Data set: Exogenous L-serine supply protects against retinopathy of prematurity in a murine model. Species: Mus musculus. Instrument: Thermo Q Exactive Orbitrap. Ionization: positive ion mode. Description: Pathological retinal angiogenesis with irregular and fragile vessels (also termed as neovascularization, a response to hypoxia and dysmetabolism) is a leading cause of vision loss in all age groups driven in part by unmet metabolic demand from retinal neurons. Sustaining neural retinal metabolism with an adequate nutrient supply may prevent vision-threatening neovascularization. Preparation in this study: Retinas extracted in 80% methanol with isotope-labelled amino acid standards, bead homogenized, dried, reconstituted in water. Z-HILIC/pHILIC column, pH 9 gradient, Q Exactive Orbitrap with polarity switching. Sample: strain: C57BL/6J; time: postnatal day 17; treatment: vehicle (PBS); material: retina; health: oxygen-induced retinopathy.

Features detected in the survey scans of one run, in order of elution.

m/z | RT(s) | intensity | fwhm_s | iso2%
180.1741 | 203 | 1.3e5 | 5 | -
156.0763 | 203 | 1.2e5 | 10 | -
100.0508 | 203 | 1.1e5 | 7 | -
291.0885 | 203 | 1.1e5 | 7 | -
170.0919 | 203 | 9.9e4 | 12 | -
323.2052 | 203 | 9.9e4 | 5 | -
166.0969 | 203 | 9.4e4 | 10 | -
95.0607 | 203 | 8.8e4 | 10 | -
167.0924 | 203 | 8.6e4 | 12 | -
85.0401 | 203 | 8.5e4 | 13 | -
389.0079 | 203 | 8.5e4 | 10 | -
117.0910 | 203 | 8.2e4 | 7 | -
129.0656 | 203 | 7.7e4 | 17 | -
153.0766 | 203 | 7.4e4 | 15 | -
138.0659 | 203 | 7.2e4 | 12 | -
193.1079 | 203 | 6.3e4 | 15 | -
117.1055 | 203 | 5.8e4 | 9 | -
195.0870 | 203 | 5.2e4 | 11 | -
130.0608 | 203 | 5.1e4 | 10 | -
141.0655 | 203 | 5.0e4 | 10 | -
249.0237 | 203 | 4.2e4 | 21 | -
120.0807 | 203 | 3.7e4 | 64 | -
109.0649 | 203 | 2.6e4 | 25 | -
110.0714 | 205 | 2.8e5 | 6 | -
277.0785 | 205 | 2.7e5 | 6 | -
97.0763 | 205 | 2.6e5 | 6 | -
84.0561 | 205 | 2.5e5 | 8 | -
393.2847 | 205 | 2.4e5 | 6 | -
113.0710 | 205 | 2.2e5 | 6 | -
102.0664 | 205 | 2.2e5 | 8 | -
99.0555 | 205 | 2.2e5 | 10 | -
137.0819 | 205 | 2.1e5 | 7 | -
122.0712 | 205 | 2.1e5 | 8 | -
120.1018 | 205 | 2.0e5 | 7 | -
228.1951 | 205 | 2.0e5 | 6 | -
220.0882 | 205 | 2.0e5 | 6 | -
376.2583 | 205 | 1.9e5 | 7 | -
408.1675 | 205 | 1.9e5 | 6 | -
114.0662 | 205 | 1.8e5 | 10 | -
341.0402 | 205 | 1.8e5 | 7 | -
